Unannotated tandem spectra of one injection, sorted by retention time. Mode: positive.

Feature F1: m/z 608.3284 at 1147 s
120.079;100
121.080;78
129.097;56
160.044;46
166.086;64
207.115;42
297.183;68
380.007;80
448.864;68
478.306;73
482.092;95
485.406;69
510.990;63
555.283;66
560.279;70
566.794;59
567.289;55
575.288;51
576.777;47
578.275;71
581.633;54
586.300;93
604.731;75

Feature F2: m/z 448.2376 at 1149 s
104.031;41
129.063;40
129.126;44
163.102;40
166.086;45
256.078;40
302.858;41
313.196;42
332.863;51
334.328;42
351.359;40
352.377;43
358.874;40
360.031;45
370.889;54
376.869;42
378.829;41
388.965;42
393.822;49
397.060;41
400.821;47
403.326;42
414.168;40
414.201;40
414.850;69
419.265;40
423.193;53
423.700;75
428.840;51
430.155;44
432.176;71
432.858;45
435.210;73
437.233;56
445.212;83
445.713;100

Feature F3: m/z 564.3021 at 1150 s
133.087;55
423.236;66
436.732;64
454.873;68
456.822;45
466.303;61
470.268;41
478.775;61
479.813;48
483.188;66
499.790;64
506.591;77
519.790;58
520.237;46
521.987;66
524.834;46
525.108;71
542.276;100
561.256;50

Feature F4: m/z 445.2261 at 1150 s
160.044;22
177.115;16
189.039;14
223.926;22
233.067;16
250.044;25
254.915;21
271.928;17
302.869;19
320.899;27
325.205;21
328.915;20
332.882;22
340.184;23
343.414;21
344.838;26
349.892;20
351.377;20
361.795;20
365.830;20
366.815;21
368.878;21
376.361;20
376.855;35
391.840;17
394.213;21
408.178;22
410.835;41
415.889;26
428.844;20
430.860;26
437.231;14
437.755;20
445.221;100

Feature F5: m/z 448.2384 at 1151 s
227.109;30
229.042;31
247.735;30
253.907;40
262.927;31
271.929;33
274.137;30
310.129;33
318.063;31
323.164;32
331.360;30
350.875;34
351.888;33
361.861;29
367.809;30
368.861;31
382.029;31
382.262;33
384.835;29
386.178;33
386.832;30
392.810;31
393.846;30
396.840;31
408.826;32
410.827;34
412.831;39
414.504;32
414.859;75
429.841;40
430.836;34
434.165;31
439.262;32
445.227;100
445.721;75
446.231;29

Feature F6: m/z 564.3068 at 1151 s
137.068;90
177.110;57
178.111;71
195.131;93
232.132;67
233.080;66
349.881;87
381.772;84
397.849;83
410.873;81
426.735;83
428.849;54
448.252;77
480.294;100
496.090;81
497.805;87
526.106;81
527.863;87
542.270;54
545.327;79
546.290;86
560.777;81
561.300;56
562.268;57

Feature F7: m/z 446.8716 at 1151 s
118.063;20
145.019;17
146.118;12
212.121;21
233.066;39
271.924;24
273.864;17
277.099;42
321.135;16
329.128;17
332.870;20
342.829;17
351.867;16
357.899;17
361.401;17
365.704;18
369.879;17
372.084;17
400.875;19
410.837;34
411.833;26
412.889;17
413.191;32
414.837;13
415.787;15
416.863;14
418.045;19
427.837;17
428.850;25
429.195;18
430.835;15
433.201;36
438.495;19
443.529;17
445.217;100
446.874;23

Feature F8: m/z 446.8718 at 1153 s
120.082;22
143.058;22
145.031;23
185.029;22
189.042;29
197.041;24
215.046;23
240.128;26
262.911;25
311.888;22
317.336;22
322.825;27
329.885;22
330.391;22
350.868;23
357.199;23
359.887;21
368.874;23
372.951;22
380.883;26
382.149;23
389.106;24
389.682;23
390.165;24
400.183;22
400.872;21
411.844;37
413.500;26
413.855;22
419.872;22
429.194;21
433.232;23
435.196;21
444.217;22
444.903;42
445.220;100

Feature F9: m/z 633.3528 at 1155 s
133.085;22
160.042;23
257.161;25
411.374;25
441.231;23
443.313;23
444.826;23
464.747;25
467.206;27
531.295;24
542.776;32
551.789;24
553.308;24
560.524;24
563.059;23
565.884;25
567.299;23
586.260;21
586.756;17
587.274;23
589.823;23
599.267;17
599.599;24
604.209;25
608.318;24
612.318;24
629.633;27
630.331;100
630.831;81
631.343;46
631.819;30

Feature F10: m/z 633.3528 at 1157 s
188.089;29
365.153;23
415.197;18
425.952;33
437.230;16
458.268;24
476.078;26
478.424;29
524.088;23
528.755;28
560.430;25
564.092;23
569.450;27
570.779;26
576.737;23
579.413;26
586.782;17
589.300;16
608.279;25
608.310;21
609.257;26
615.286;21
630.324;55
630.333;77
630.828;51
631.331;100
631.400;44
631.813;18
631.845;47

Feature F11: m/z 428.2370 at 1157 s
232.131;83
248.124;87
260.908;69
281.898;72
282.854;72
293.872;83
300.903;79
301.121;70
319.199;83
329.885;63
333.852;70
342.866;100
343.861;72
348.853;67
357.874;61
357.948;73
359.878;71
361.364;65
362.867;81
369.871;61
383.192;76
396.824;83
399.850;72
405.151;79
406.188;76
411.200;88
416.448;65
418.399;83
425.215;93
425.727;76
426.220;67

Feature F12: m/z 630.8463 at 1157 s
160.047;34
291.892;33
370.082;39
550.813;34
552.569;31
582.727;26
586.328;39
589.782;30
590.774;21
607.260;22
628.768;23
629.306;26
630.837;100

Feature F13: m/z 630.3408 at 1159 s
168.034;22
361.109;16
415.176;14
479.798;22
531.281;20
537.443;20
564.752;13
567.317;19
570.749;15
576.078;19
579.810;19
586.798;19
600.334;19
605.778;26
607.203;18
608.312;17
627.299;13
627.345;17
627.927;24
630.332;100

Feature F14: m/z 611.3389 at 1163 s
115.051;10
129.059;12
133.088;8
135.069;10
175.048;10
177.110;21
295.879;12
393.194;9
412.333;14
450.128;13
451.825;11
458.927;11
491.783;9
501.244;12
507.128;10
533.138;11
541.571;10
575.843;11
578.799;10
586.786;9
586.859;13
587.919;12
589.329;10
590.643;9
592.086;11
593.278;12
597.084;10
600.538;10
600.822;7
608.311;100
608.821;83
609.323;35
609.817;41

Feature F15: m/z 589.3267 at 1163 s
133.088;20
133.108;20
177.109;13
239.155;17
280.161;20
294.170;18
327.200;15
331.182;22
382.235;18
388.361;21
389.326;24
409.472;25
434.777;21
480.844;24
530.763;17
533.459;22
551.079;21
555.773;19
558.327;21
566.785;14
578.816;21
586.303;100
586.796;87
587.299;36
587.357;28
587.806;16

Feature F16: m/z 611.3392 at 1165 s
120.086;5
133.082;7
160.047;6
199.112;7
221.133;5
230.103;6
252.021;5
255.153;6
373.363;6
446.790;6
487.307;7
511.267;5
521.579;6
542.243;5
543.675;6
557.961;6
570.060;5
579.461;6
586.793;6
590.260;7
591.197;6
600.344;6
607.799;5
608.319;100
608.556;5
608.817;54
608.914;8
609.169;9
609.323;51
609.820;18

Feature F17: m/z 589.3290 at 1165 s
131.068;48
133.083;40
177.109;94
195.125;38
239.155;52
240.156;47
259.029;48
287.156;48
331.170;41
360.205;48
389.839;40
403.096;45
448.249;82
448.773;53
449.286;54
470.779;48
493.415;52
514.800;88
522.795;32
523.756;51
525.792;47
534.218;48
536.384;46
545.346;46
546.320;48
549.200;48
552.768;45
565.292;50
566.796;53
585.796;45
585.835;49
586.296;100
586.795;66
587.248;69
587.301;60
587.780;47

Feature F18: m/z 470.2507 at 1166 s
160.039;46
189.046;45
233.069;44
280.081;66
281.104;64
320.903;46
328.382;63
332.863;58
348.811;64
354.876;55
364.348;67
369.413;63
376.862;100
379.271;68
384.969;89
396.846;52
403.468;64
408.830;46
410.809;42
412.881;52
413.903;46
422.164;67
428.832;65
430.888;70
440.083;94
443.826;45
444.893;94
445.723;88
446.826;48
449.876;71
453.166;68
455.837;70
460.492;80
467.229;54
467.735;100
468.233;53

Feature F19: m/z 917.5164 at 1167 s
310.273;69
341.183;48
543.276;70
677.935;53
789.964;100

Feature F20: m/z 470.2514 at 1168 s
168.062;58
189.048;63
219.101;65
239.907;60
267.897;60
270.120;62
272.895;65
275.865;59
307.844;59
312.884;64
321.132;78
342.367;73
345.791;62
350.894;61
362.177;72
380.896;58
386.816;61
387.050;62
389.876;62
393.808;65
394.874;59
402.889;64
403.265;74
406.827;69
408.821;66
420.144;67
429.303;93
432.840;97
440.910;75
442.865;95
445.211;64
445.710;64
446.844;95
457.179;59
458.557;63
467.731;100

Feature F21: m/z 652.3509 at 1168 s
133.084;58
439.875;66
509.554;88
518.713;67
544.111;79
549.859;64
556.274;66
565.510;74
570.110;74
598.052;73
603.739;66
608.297;55
611.327;45
611.814;100
612.859;70
630.798;59
643.416;72
645.500;83
645.818;69

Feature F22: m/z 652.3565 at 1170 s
51.951;28
133.089;19
173.121;22
322.883;31
396.475;27
495.905;28
497.815;27
510.550;28
537.513;26
558.323;27
573.785;27
592.455;28
601.320;20
611.802;27
619.250;30
628.290;21
629.658;26
631.835;30
635.062;30
649.345;30
650.342;25
650.799;19
652.350;100

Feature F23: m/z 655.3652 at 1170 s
177.112;31
293.010;26
313.355;31
338.184;27
358.866;27
359.930;20
372.810;35
427.183;25
552.756;21
567.733;28
608.261;32
608.791;18
611.323;29
611.810;20
630.725;33
634.420;28
652.343;85
652.839;88
653.349;100
653.852;24

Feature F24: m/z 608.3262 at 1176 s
133.082;59
143.074;62
177.112;54
181.107;80
221.138;87
265.171;50
282.149;50
294.171;70
338.199;76
349.896;75
394.201;86
443.706;62
452.531;78
470.270;80
479.709;59
480.207;83
522.729;62
523.254;59
523.296;84
545.260;88
546.315;84
547.775;79
563.238;74
583.274;57
586.295;50
588.203;83
589.848;100
593.313;100
601.318;79
606.292;64

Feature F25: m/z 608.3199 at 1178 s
120.082;39
133.082;100
136.080;39
153.049;53
155.044;60
155.069;85
175.088;40
177.109;40
185.119;39
195.112;70
240.119;61
265.159;90
294.173;52
338.196;47
349.202;34
379.172;91
415.266;46
443.676;49
467.743;52
470.792;54
490.919;70
492.796;37
508.815;33
511.241;50
531.782;43
534.126;60
534.780;49
545.261;58
551.294;45
579.633;53
586.301;33
589.336;51
601.866;42
605.818;40

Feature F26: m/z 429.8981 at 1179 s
120.090;15
146.046;15
188.065;15
189.039;17
239.061;15
255.879;16
259.085;28
272.862;16
277.853;15
281.094;17
321.130;18
321.676;15
330.283;17
337.863;16
343.654;17
363.867;15
371.874;15
379.148;15
380.872;15
382.822;16
384.177;15
388.887;18
390.182;16
392.873;18
396.846;23
402.193;15
412.835;15
418.155;16
427.126;15
427.888;100
428.219;93

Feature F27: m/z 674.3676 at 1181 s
458.310;62
458.365;67
527.782;70
629.015;100
638.762;70
643.427;81
649.247;70
649.283;51
649.794;67
652.450;86
671.412;53
672.335;72

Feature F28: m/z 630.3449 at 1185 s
120.080;68
133.091;81
171.146;84
173.120;62
177.110;88
196.093;82
236.116;80
251.119;78
266.114;95
360.216;78
365.215;62
408.256;65
451.232;61
478.215;85
478.563;89
485.485;84
496.790;81
504.205;77
514.673;88
522.232;73
589.344;62
603.011;78
608.813;73
610.023;100
610.320;95
611.339;87
622.911;88

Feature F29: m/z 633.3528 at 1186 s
120.084;18
129.099;16
133.090;39
136.077;16
155.073;19
157.107;17
160.049;17
208.092;17
243.114;23
255.135;13
292.912;18
303.109;15
370.220;17
430.205;16
463.803;14
481.261;12
489.229;17
518.782;15
518.868;17
523.249;13
528.627;18
557.248;18
562.769;15
588.335;18
594.906;17
608.326;16
611.355;16
611.834;20
615.999;17
629.791;14
630.331;75
630.833;100
631.346;59
631.833;14

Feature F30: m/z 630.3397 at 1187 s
133.082;100
177.109;29
181.110;62
276.150;44
338.193;41
340.925;45
421.851;57
446.870;32
453.912;46
476.851;45
478.180;46
524.817;44
526.171;43
554.492;50
567.398;47
585.733;46
586.475;50
605.906;48
609.341;43
622.338;41
622.872;49
626.806;41

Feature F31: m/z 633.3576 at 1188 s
110.076;33
129.106;36
133.089;86
138.055;37
155.075;45
177.113;51
184.161;33
195.120;26
199.098;33
239.142;35
304.074;36
343.655;36
359.146;37
375.206;40
382.200;37
409.255;36
448.276;31
489.243;35
490.140;45
520.939;35
534.250;35
548.516;35
566.797;40
568.042;48
588.776;35
591.488;36
591.575;36
615.742;39
617.594;36
629.792;29
630.324;89
630.824;100
630.845;69
631.104;28
631.314;36
631.834;64

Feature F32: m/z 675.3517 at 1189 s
120.083;100
177.103;63
217.111;42
331.191;81
547.757;62
594.274;60
631.705;71
646.365;68
666.756;71
672.729;49
673.334;71
673.820;55
675.351;88

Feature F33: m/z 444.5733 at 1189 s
166.094;23
166.930;19
227.109;20
233.061;35
249.110;20
259.112;28
262.924;23
267.080;22
273.855;19
277.090;39
303.374;26
310.894;25
312.826;31
314.871;31
321.124;34
327.795;19
342.877;23
346.143;26
351.363;20
367.825;20
376.824;19
383.359;20
389.369;21
389.847;19
410.854;20
411.954;19
430.848;20
437.241;35
439.221;19
441.870;20
442.202;25
442.891;100

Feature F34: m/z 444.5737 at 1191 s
130.831;28
153.067;27
166.089;30
172.070;32
173.089;27
208.089;28
234.072;29
259.084;38
266.892;30
312.964;30
323.844;27
356.168;30
358.365;28
365.849;36
378.335;27
381.866;30
385.191;30
387.403;28
409.484;28
410.028;27
414.828;27
415.497;30
419.494;28
419.844;31
423.203;29
423.346;29
430.102;32
440.814;29
442.175;35
442.893;100

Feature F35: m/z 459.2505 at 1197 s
137.059;22
224.903;24
233.059;17
332.837;29
334.052;22
344.252;23
359.904;25
363.313;22
413.842;22
414.851;23
415.861;15
421.169;24
421.497;22
428.846;16
434.824;25
447.198;24
447.513;23
457.234;100

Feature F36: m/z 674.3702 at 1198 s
133.084;65
269.105;83
522.615;86
532.244;76
534.499;89
584.741;55
585.296;72
652.830;76
660.686;77
666.345;78
670.297;60
670.776;83
672.389;61
672.701;100

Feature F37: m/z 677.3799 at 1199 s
133.086;13
165.063;11
229.146;10
304.105;15
323.172;15
329.911;17
379.159;16
401.127;19
409.210;13
516.298;18
533.294;15
536.052;16
557.956;15
558.826;15
594.743;12
611.256;15
638.809;15
674.356;100
674.856;80
675.349;56
675.857;26

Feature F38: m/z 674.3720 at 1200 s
133.087;66
217.124;66
562.502;71
602.767;53
625.543;63
649.304;59
667.345;65
672.373;100
672.412;58
672.721;100

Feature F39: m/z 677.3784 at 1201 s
113.062;11
120.079;11
129.096;7
133.087;13
159.080;9
341.222;11
356.160;11
452.197;11
477.462;11
477.779;11
497.249;8
520.271;15
525.286;12
550.066;14
585.806;8
594.061;12
599.272;12
599.311;11
624.467;8
638.834;12
641.188;12
654.409;11
656.807;9
664.041;12
673.770;11
673.845;13
674.357;90
674.858;100
675.344;15
675.381;19
675.685;11
675.850;32

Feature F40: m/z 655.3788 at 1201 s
133.082;45
134.084;31
151.098;33
155.074;42
162.080;28
239.141;22
283.173;26
294.154;32
306.262;32
439.750;27
514.939;31
582.921;29
643.284;32
652.264;43
652.338;100
652.831;29
653.205;38
653.315;20

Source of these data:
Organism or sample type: Homo sapiens
MS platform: maXis
Study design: Metabolomics of human cystic fibrosis lung tissue samples analysed by mass spectrometry.
This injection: method: maXis instrument; material: lung tissue; clinical group: cystic fibrosis
Project: CysticFibrosis LungTissue
